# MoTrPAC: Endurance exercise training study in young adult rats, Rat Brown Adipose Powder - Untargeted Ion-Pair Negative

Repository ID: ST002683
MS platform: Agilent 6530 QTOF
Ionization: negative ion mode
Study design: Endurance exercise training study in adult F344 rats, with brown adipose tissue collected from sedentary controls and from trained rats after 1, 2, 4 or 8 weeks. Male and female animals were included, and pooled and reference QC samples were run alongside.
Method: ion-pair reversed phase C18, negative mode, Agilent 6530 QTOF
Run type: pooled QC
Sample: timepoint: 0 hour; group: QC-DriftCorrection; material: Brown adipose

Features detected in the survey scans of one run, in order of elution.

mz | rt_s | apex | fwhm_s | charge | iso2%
343.032 | 459 | 2.4e3 | 12 | - | -
499.985 | 459 | 2.4e3 | 24 | - | -
115.921 | 460 | 5.6e3 | 16 | - | -
440.964 | 460 | 5.4e3 | 12 | 1 | -
522.968 | 460 | 4.2e3 | 15 | - | -
347.013 | 460 | 4.0e3 | 12 | - | -
434.953 | 460 | 3.4e3 | 16 | - | -
540.971 | 460 | 3.3e3 | 12 | - | -
483.961 | 460 | 2.8e3 | 13 | - | -
622.974 | 460 | 2.5e3 | 13 | - | -
480.985 | 461 | 8.5e3 | 13 | - | -
587.004 | 461 | 5.4e3 | 13 | - | -
306.049 | 461 | 5.0e3 | 8 | - | -
474.970 | 461 | 4.3e3 | 31 | 1 | -
545.014 | 461 | 3.5e3 | 15 | - | -
598.958 | 461 | 3.2e3 | 14 | - | -
318.976 | 461 | 2.8e3 | 32 | - | -
188.019 | 461 | 2.8e3 | 13 | - | -
536.176 | 461 | 2.3e3 | 12 | - | -
387.026 | 462 | 1.0e4 | 12 | - | -
498.984 | 462 | 7.1e3 | 16 | - | -
372.171 | 462 | 5.7e3 | 13 | - | -
378.100 | 462 | 5.4e3 | 5 | - | -
416.981 | 462 | 4.7e3 | 15 | - | -
400.982 | 462 | 3.7e3 | 16 | - | -
176.989 | 462 | 3.7e3 | 15 | - | -
343.969 | 462 | 3.1e3 | 16 | - | -
472.147 | 462 | 2.8e3 | 13 | - | -
457.150 | 462 | 2.5e3 | 9 | - | -
680.961 | 462 | 2.4e3 | 14 | - | -
374.930 | 462 | 2.3e3 | 14 | - | -
520.986 | 462 | 2.3e3 | 15 | - | -
505.001 | 463 | 1.1e4 | 13 | 1 | -
398.982 | 463 | 8.9e3 | 15 | - | -
316.980 | 463 | 6.5e3 | 18 | - | -
296.185 | 463 | 6.0e3 | 14 | - | -
223.021 | 463 | 4.3e3 | 15 | - | -
580.986 | 463 | 4.1e3 | 14 | 1 | -
390.144 | 463 | 4.0e3 | 18 | - | -
507.976 | 463 | 3.4e3 | 16 | - | -
546.989 | 463 | 3.1e3 | 25 | 1 | -
518.949 | 463 | 3.1e3 | 11 | - | -
562.984 | 463 | 3.0e3 | 16 | - | -
407.019 | 463 | 2.9e3 | 7 | - | -
604.972 | 463 | 2.8e3 | 8 | - | -
185.044 | 463 | 2.6e3 | 12 | - | -
117.930 | 463 | 2.4e3 | 14 | - | -
382.988 | 463 | 2.4e3 | 13 | - | -
261.030 | 463 | 2.4e3 | 22 | - | -
368.154 | 463 | 2.2e3 | 31 | - | -
443.945 | 463 | 2.2e3 | 14 | - | -
325.016 | 464 | 1.0e4 | 5 | 1 | -
463.013 | 464 | 1.0e4 | 14 | - | -
215.922 | 464 | 4.1e3 | 11 | - | -
425.973 | 464 | 3.9e3 | 15 | - | -
482.987 | 464 | 3.7e3 | 26 | - | -
301.981 | 464 | 3.4e3 | 21 | - | -
299.160 | 464 | 3.2e3 | 15 | - | -
237.951 | 464 | 2.9e3 | 9 | - | -
538.998 | 464 | 2.7e3 | 30 | - | -
429.014 | 464 | 2.6e3 | 13 | - | -
119.036 | 464 | 2.5e3 | 27 | - | -
409.994 | 464 | 2.2e3 | 5 | - | -
438.991 | 465 | 3.4e3 | 14 | - | -
215.185 | 465 | 2.3e3 | 29 | - | -
344.000 | 466 | 4.8e3 | 8 | - | -
363.006 | 466 | 3.2e3 | 4 | - | -
512.967 | 466 | 2.6e3 | 7 | - | -
390.002 | 466 | 2.4e3 | 12 | - | -
376.120 | 466 | 2.3e3 | 16 | - | -
259.023 | 467 | 1.0e4 | 9 | - | -
358.948 | 467 | 4.9e3 | 18 | - | -
282.959 | 467 | 4.7e3 | 18 | - | -
383.984 | 467 | 3.4e3 | 15 | - | -
401.958 | 467 | 2.6e3 | 14 | - | -
276.942 | 468 | 5.2e3 | 18 | - | -
429.020 | 468 | 3.5e3 | 5 | - | -
237.953 | 468 | 2.9e3 | 21 | - | -
250.994 | 468 | 2.8e3 | 8 | - | -
285.933 | 468 | 2.7e3 | 7 | - | -
445.950 | 468 | 2.6e3 | 8 | - | -
168.991 | 469 | 1.0e4 | 7 | - | -
253.968 | 469 | 7.1e3 | 6 | - | -
360.971 | 469 | 6.7e3 | 5 | - | -
200.955 | 469 | 4.9e3 | 6 | - | -
348.963 | 469 | 3.3e3 | 5 | - | -
326.982 | 469 | 2.8e3 | 11 | - | -
279.917 | 469 | 2.6e3 | 16 | - | -
338.989 | 470 | 5.4e3 | 5 | - | -
181.948 | 470 | 2.7e3 | 8 | - | -
222.953 | 470 | 2.6e3 | 23 | - | -
124.984 | 470 | 2.2e3 | 12 | - | -
82.954 | 471 | 2.5e3 | 4 | - | -
78.960 | 472 | 5.5e3 | 12 | - | -
268.916 | 472 | 2.9e3 | 10 | - | -
427.014 | 473 | 1.0e4 | 6 | 1 | -
839.042 | 473 | 9.6e3 | 6 | 1 | 13
429.989 | 473 | 7.8e3 | 8 | - | -
503.001 | 473 | 6.9e3 | 7 | 1 | -
449.058 | 473 | 5.7e3 | 5 | - | -
511.038 | 473 | 5.6e3 | 6 | 1 | -
861.027 | 473 | 5.4e3 | 5 | 1 | -
583.058 | 473 | 5.3e3 | 7 | 1 | -
1163.082 | 473 | 5.1e3 | 5 | 1 | 17
685.012 | 473 | 4.4e3 | 7 | - | -
280.023 | 473 | 4.2e3 | 7 | - | -
599.985 | 473 | 3.9e3 | 6 | 1 | -
706.992 | 473 | 3.0e3 | 7 | - | -
553.048 | 473 | 2.5e3 | 7 | - | -
1015.064 | 474 | 1.1e4 | 6 | 1 | 13
754.025 | 474 | 1.0e4 | 7 | 1 | 10
423.972 | 474 | 8.4e3 | 7 | - | -
486.968 | 474 | 6.2e3 | 7 | 1 | -
748.008 | 474 | 5.7e3 | 7 | 1 | -
438.970 | 474 | 5.6e3 | 7 | - | -
1009.048 | 474 | 4.9e3 | 6 | 1 | -
505.976 | 474 | 3.9e3 | 7 | 1 | -
302.003 | 474 | 3.8e3 | 6 | - | -
1185.058 | 474 | 3.7e3 | 5 | - | -
481.017 | 474 | 3.6e3 | 7 | 1 | -
767.023 | 474 | 3.5e3 | 6 | 1 | 22
691.029 | 474 | 3.5e3 | 6 | 1 | -
1100.044 | 474 | 3.4e3 | 5 | 1 | -
1031.029 | 474 | 3.4e3 | 5 | 1 | -
1094.026 | 474 | 3.2e3 | 5 | - | -
442.986 | 474 | 3.1e3 | 7 | - | -
508.950 | 474 | 3.1e3 | 7 | - | -
832.985 | 474 | 2.7e3 | 6 | - | -
524.981 | 474 | 2.7e3 | 8 | - | -
483.992 | 474 | 2.7e3 | 7 | - | -
745.033 | 474 | 2.7e3 | 5 | - | -
789.004 | 474 | 2.7e3 | 7 | 1 | -
520.974 | 474 | 2.4e3 | 8 | - | -
211.001 | 474 | 2.3e3 | 6 | - | -
386.024 | 475 | 8.3e3 | 7 | - | -
441.948 | 475 | 3.4e3 | 7 | - | -
769.988 | 475 | 3.1e3 | 7 | 1 | -
509.016 | 475 | 3.1e3 | 8 | - | -
527.959 | 475 | 2.4e3 | 7 | - | -
492.984 | 476 | 8.2e3 | 7 | - | -
161.914 | 476 | 2.4e3 | 12 | - | -
789.074 | 476 | 2.3e3 | 5 | 1 | -
1034.060 | 480 | 4.3e3 | 5 | 1 | -
708.018 | 480 | 2.3e3 | 7 | - | -
717.020 | 481 | 1.2e4 | 6 | 1 | -
1065.042 | 481 | 9.2e3 | 5 | - | -
368.996 | 481 | 9.0e3 | 7 | 1 | -
444.982 | 481 | 6.4e3 | 6 | 1 | -
517.001 | 481 | 5.1e3 | 5 | - | -
78.954 | 481 | 4.5e3 | 6 | - | -
447.952 | 481 | 4.1e3 | 7 | - | -
434.042 | 481 | 4.0e3 | 7 | - | -
801.990 | 481 | 3.5e3 | 7 | 1 | -
532.008 | 481 | 3.3e3 | 11 | - | -
234.960 | 481 | 2.9e3 | 7 | - | -
376.094 | 481 | 2.9e3 | 6 | - | -
1087.023 | 481 | 2.4e3 | 6 | - | -
450.995 | 481 | 2.4e3 | 7 | - | -
384.005 | 482 | 1.1e4 | 7 | 1 | -
1117.041 | 482 | 9.6e3 | 7 | 1 | 21
1102.032 | 482 | 7.6e3 | 6 | 1 | -
446.934 | 482 | 7.3e3 | 7 | - | -
817.000 | 482 | 6.3e3 | 7 | 1 | -
461.944 | 482 | 4.2e3 | 7 | - | -
462.962 | 482 | 4.1e3 | 5 | - | -
453.968 | 482 | 3.3e3 | 7 | - | -
795.976 | 482 | 3.3e3 | 6 | - | -
754.008 | 482 | 2.9e3 | 6 | - | -
1065.575 | 482 | 2.6e3 | 4 | - | -
902.556 | 482 | 2.6e3 | 4 | 1 | -
979.948 | 483 | 7.6e3 | 7 | 1 | -
1110.071 | 483 | 7.6e3 | 6 | - | -
810.984 | 483 | 5.2e3 | 7 | 1 | -
459.989 | 483 | 5.0e3 | 7 | - | -
1111.051 | 483 | 4.1e3 | 6 | - | -
1132.050 | 483 | 3.3e3 | 6 | 1 | 43
306.055 | 483 | 2.7e3 | 7 | - | -
370.044 | 483 | 2.4e3 | 6 | - | -
832.010 | 484 | 5.9e3 | 6 | - | -
832.969 | 484 | 3.3e3 | 5 | - | -
531.969 | 484 | 3.1e3 | 7 | 1 | -
222.937 | 484 | 3.0e3 | 7 | - | -
466.003 | 484 | 2.8e3 | 7 | - | -
468.978 | 484 | 2.2e3 | 6 | - | -
525.953 | 485 | 3.2e3 | 9 | - | -
374.967 | 485 | 2.3e3 | 7 | - | -
299.006 | 488 | 5.0e3 | 23 | - | -
161.914 | 490 | 4.2e3 | 18 | - | -
217.003 | 497 | 9.2e3 | 23 | - | -
222.952 | 498 | 3.3e3 | 23 | - | -
383.984 | 500 | 2.7e3 | 22 | - | -
356.103 | 500 | 2.6e3 | 6 | 1 | -
134.047 | 501 | 3.2e3 | 6 | - | -
243.900 | 501 | 2.9e3 | 21 | - | -
434.073 | 502 | 4.6e3 | 6 | 1 | -
141.017 | 502 | 4.2e3 | 23 | - | -
116.929 | 502 | 2.5e3 | 33 | - | -
301.981 | 503 | 2.6e3 | 23 | - | -
225.927 | 504 | 5.0e3 | 21 | - | -
354.134 | 504 | 4.4e3 | 5 | - | -
143.992 | 504 | 4.1e3 | 22 | - | -
358.199 | 505 | 2.2e3 | 12 | 1 | -
219.978 | 507 | 5.3e3 | 23 | - | -
211.002 | 508 | 4.6e3 | 12 | - | -
321.049 | 508 | 4.4e3 | 4 | - | -
273.996 | 508 | 2.9e3 | 4 | - | -
680.113 | 509 | 8.1e3 | 5 | - | -
682.127 | 510 | 1.1e4 | 4 | 1 | -
450.040 | 510 | 5.9e3 | 12 | - | -
1027.173 | 510 | 5.3e3 | 6 | - | -
1029.189 | 510 | 3.8e3 | 5 | - | -
668.112 | 510 | 3.2e3 | 5 | - | -
464.974 | 510 | 3.1e3 | 9 | - | -
453.017 | 510 | 2.6e3 | 12 | - | -
504.045 | 511 | 8.9e3 | 11 | 1 | -
461.997 | 511 | 5.9e3 | 11 | - | -
707.135 | 511 | 5.2e3 | 6 | - | -
885.625 | 511 | 5.0e3 | 5 | 2 | -
1163.103 | 511 | 4.7e3 | 10 | - | -
509.994 | 511 | 4.7e3 | 15 | - | -
737.083 | 511 | 4.2e3 | 10 | 1 | -
1100.116 | 511 | 3.9e3 | 10 | - | -
360.072 | 511 | 3.6e3 | 7 | - | -
1086.149 | 511 | 3.6e3 | 9 | 1 | -
463.994 | 511 | 3.0e3 | 9 | - | -
1054.199 | 511 | 2.5e3 | 6 | - | -
1077.182 | 511 | 2.5e3 | 8 | - | -
900.123 | 511 | 2.5e3 | 8 | - | -
1081.638 | 511 | 2.4e3 | 7 | - | -
1055.199 | 512 | 1.2e4 | 6 | - | -
361.074 | 512 | 1.1e4 | 8 | - | -
791.088 | 512 | 8.4e3 | 8 | 1 | -
1073.155 | 512 | 5.9e3 | 7 | 1 | -
59.959 | 512 | 5.3e3 | 4 | - | -
1096.102 | 512 | 5.0e3 | 8 | 1 | 59
1059.156 | 512 | 5.0e3 | 7 | 2 | -
813.074 | 512 | 4.8e3 | 10 | - | -
507.020 | 512 | 4.8e3 | 12 | 1 | -
1070.149 | 512 | 4.6e3 | 8 | 2 | -
1081.139 | 512 | 4.4e3 | 8 | - | -
888.633 | 512 | 3.8e3 | 6 | 2 | -
1073.657 | 512 | 3.7e3 | 7 | 2 | -
896.618 | 512 | 3.5e3 | 8 | 2 | -
670.093 | 512 | 3.2e3 | 9 | 1 | -
63.454 | 512 | 3.1e3 | 5 | - | -
61.063 | 512 | 3.0e3 | 4 | - | -
61.697 | 512 | 2.9e3 | 6 | - | -
59.803 | 512 | 2.8e3 | 5 | - | -
61.617 | 512 | 2.7e3 | 5 | - | -
61.777 | 512 | 2.7e3 | 5 | - | -
60.038 | 512 | 2.7e3 | 5 | - | -
60.117 | 512 | 2.4e3 | 4 | - | -
63.293 | 512 | 2.3e3 | 4 | - | -
88.041 | 512 | 2.2e3 | 7 | - | -
794.060 | 513 | 9.9e3 | 11 | 1 | -
368.037 | 513 | 9.0e3 | 9 | 1 | -
793.045 | 513 | 8.5e3 | 8 | - | -
1062.666 | 513 | 7.5e3 | 8 | 1 | -
96.970 | 513 | 5.2e3 | 7 | - | -
1140.106 | 513 | 4.2e3 | 7 | 1 | -
316.075 | 513 | 3.5e3 | 6 | - | -
59.881 | 513 | 3.3e3 | 5 | - | -
666.109 | 513 | 3.2e3 | 6 | - | -
1160.139 | 513 | 3.2e3 | 9 | 1 | -
459.196 | 513 | 3.1e3 | 5 | - | -
529.003 | 513 | 3.1e3 | 12 | - | -
606.085 | 513 | 2.7e3 | 10 | - | -
1085.147 | 514 | 1.2e4 | 9 | - | -
78.960 | 514 | 8.5e3 | 8 | - | -
300.107 | 514 | 8.2e3 | 6 | - | -
443.987 | 514 | 5.0e3 | 8 | - | -
731.077 | 514 | 4.4e3 | 10 | - | -
663.135 | 514 | 2.8e3 | 5 | - | -
1162.089 | 514 | 2.8e3 | 9 | - | -
672.126 | 514 | 2.5e3 | 5 | - | -
274.023 | 514 | 2.3e3 | 8 | - | -
325.108 | 515 | 8.0e3 | 5 | - | -
526.028 | 515 | 4.6e3 | 12 | - | -
530.960 | 515 | 2.5e3 | 12 | - | -
510.061 | 516 | 7.0e3 | 13 | 1 | -
438.127 | 516 | 6.9e3 | 6 | 1 | -
1169.122 | 516 | 4.9e3 | 11 | 1 | 18
816.044 | 516 | 4.4e3 | 11 | 1 | -
815.027 | 516 | 3.9e3 | 10 | - | -
532.044 | 516 | 3.0e3 | 12 | - | -
722.194 | 516 | 2.9e3 | 6 | 1 | -
375.132 | 516 | 2.9e3 | 5 | - | -
516.012 | 517 | 9.1e3 | 21 | 1 | -
885.056 | 517 | 4.9e3 | 8 | 1 | -
879.039 | 517 | 3.3e3 | 7 | 1 | -
1011.310 | 517 | 3.0e3 | 10 | 1 | -
535.018 | 517 | 2.6e3 | 14 | - | -
656.176 | 518 | 8.8e3 | 6 | 1 | -
513.037 | 518 | 6.2e3 | 13 | - | -
130.945 | 518 | 4.6e3 | 21 | - | -
546.065 | 518 | 3.3e3 | 5 | - | -
394.090 | 519 | 8.2e3 | 6 | 1 | -
600.989 | 521 | 3.4e3 | 24 | - | -
855.226 | 522 | 4.2e3 | 7 | 1 | 14
143.992 | 522 | 4.2e3 | 26 | - | -
161.914 | 523 | 4.9e3 | 23 | 1 | -
685.966 | 523 | 2.7e3 | 20 | - | -
326.193 | 523 | 2.2e3 | 30 | - | -
299.006 | 525 | 4.4e3 | 21 | - | -
141.017 | 525 | 3.6e3 | 26 | - | -
594.971 | 526 | 2.5e3 | 21 | - | -
301.980 | 526 | 2.2e3 | 27 | - | -
330.060 | 527 | 3.0e3 | 4 | - | -
222.952 | 530 | 2.7e3 | 24 | - | -
381.009 | 531 | 2.8e3 | 27 | - | -
219.978 | 532 | 4.4e3 | 27 | - | -
124.984 | 533 | 3.6e3 | 23 | - | -
444.121 | 534 | 3.3e3 | 6 | 1 | -
225.927 | 535 | 4.6e3 | 22 | - | -
280.159 | 538 | 3.0e3 | 22 | - | -
245.035 | 538 | 2.3e3 | 9 | - | -
328.045 | 539 | 1.0e4 | 6 | - | -
582.192 | 540 | 4.5e3 | 7 | - | -
255.233 | 540 | 2.2e3 | 11 | - | -
940.200 | 543 | 2.5e3 | 9 | 1 | -
711.070 | 544 | 1.1e4 | 8 | - | -
305.070 | 544 | 3.0e3 | 5 | - | -
616.147 | 544 | 2.7e3 | 6 | - | -
928.213 | 544 | 2.6e3 | 4 | 2 | -
306.076 | 544 | 2.2e3 | 8 | - | -
667.064 | 545 | 6.2e3 | 9 | 1 | 62
844.359 | 545 | 2.8e3 | 9 | 1 | 33
709.115 | 545 | 2.2e3 | 6 | - | -
1090.751 | 545 | 2.2e3 | 5 | 1 | -
1051.946 | 546 | 9.8e3 | 4 | - | -
740.086 | 546 | 3.8e3 | 9 | - | -
671.075 | 546 | 3.4e3 | 10 | - | -
731.102 | 546 | 2.6e3 | 10 | - | -
1002.170 | 546 | 2.2e3 | 9 | - | -
1166.274 | 547 | 5.8e3 | 5 | 1 | 48
395.088 | 547 | 5.0e3 | 5 | - | -
1194.785 | 547 | 2.7e3 | 4 | 2 | -
683.109 | 547 | 2.4e3 | 5 | - | -
576.104 | 548 | 5.9e3 | 4 | 1 | -
1188.255 | 548 | 3.8e3 | 5 | 1 | -
734.069 | 548 | 3.1e3 | 9 | - | -
677.090 | 548 | 2.3e3 | 9 | - | -
146.966 | 549 | 1.1e4 | 5 | - | -
1097.255 | 549 | 2.5e3 | 4 | - | -
201.997 | 549 | 2.4e3 | 4 | - | -
117.019 | 550 | 8.8e3 | 5 | - | -
765.158 | 550 | 3.9e3 | 4 | - | -
1038.021 | 550 | 3.9e3 | 4 | - | -
350.037 | 551 | 6.3e3 | 3 | - | -
979.162 | 551 | 3.9e3 | 14 | - | -
1120.115 | 551 | 3.8e3 | 4 | - | -
338.067 | 551 | 3.7e3 | 6 | - | -
250.023 | 551 | 2.7e3 | 3 | - | -
341.085 | 554 | 8.0e3 | 4 | - | -
1195.198 | 554 | 8.0e3 | 5 | 1 | -
923.102 | 554 | 6.9e3 | 7 | 1 | -
1045.168 | 554 | 5.5e3 | 5 | 2 | -
1195.532 | 554 | 5.1e3 | 5 | - | -
1150.689 | 554 | 4.8e3 | 5 | 2 | -
939.652 | 554 | 4.4e3 | 6 | - | -
1124.518 | 554 | 4.1e3 | 5 | 3 | -
308.004 | 554 | 3.8e3 | 8 | - | -
1185.240 | 554 | 3.3e3 | 7 | 1 | -
271.984 | 554 | 3.0e3 | 7 | - | -
483.020 | 554 | 2.8e3 | 7 | - | -
1134.139 | 554 | 2.7e3 | 7 | 1 | -
883.118 | 554 | 2.6e3 | 5 | - | -
694.057 | 554 | 2.2e3 | 9 | - | -
940.152 | 554 | 2.2e3 | 4 | - | -
1065.665 | 555 | 1.1e4 | 7 | 1 | -
1194.861 | 555 | 8.9e3 | 5 | 1 | -
629.135 | 555 | 8.3e3 | 7 | 1 | -
854.128 | 555 | 7.8e3 | 7 | 1 | -
120.981 | 555 | 5.9e3 | 7 | - | -
519.041 | 555 | 5.6e3 | 8 | - | -
536.069 | 555 | 5.5e3 | 7 | - | -
564.063 | 555 | 3.1e3 | 7 | - | -
1178.663 | 555 | 3.0e3 | 6 | - | -
158.926 | 555 | 2.9e3 | 5 | - | -
1073.153 | 555 | 2.5e3 | 10 | - | -
974.203 | 555 | 2.3e3 | 8 | - | -
960.146 | 556 | 9.9e3 | 7 | 1 | -
557.092 | 556 | 7.7e3 | 12 | - | -
311.977 | 556 | 5.9e3 | 10 | - | -
1076.656 | 556 | 4.7e3 | 6 | 1 | -
854.628 | 556 | 3.4e3 | 8 | 2 | -
730.078 | 556 | 3.0e3 | 8 | - | -
967.628 | 556 | 2.3e3 | 7 | 2 | -
399.046 | 557 | 1.0e4 | 6 | - | -
1092.120 | 557 | 9.0e3 | 8 | 1 | 22
970.637 | 557 | 7.8e3 | 5 | 1 | -
1181.671 | 557 | 7.5e3 | 8 | 1 | -
881.084 | 557 | 6.9e3 | 10 | 1 | -
670.049 | 557 | 5.1e3 | 11 | - | -
1182.173 | 557 | 4.5e3 | 8 | 1 | -
1114.105 | 557 | 3.9e3 | 5 | - | -
1058.148 | 557 | 3.4e3 | 7 | 1 | -
971.139 | 557 | 3.2e3 | 7 | - | -
198.918 | 557 | 2.7e3 | 10 | - | -
1087.146 | 557 | 2.7e3 | 4 | 2 | -
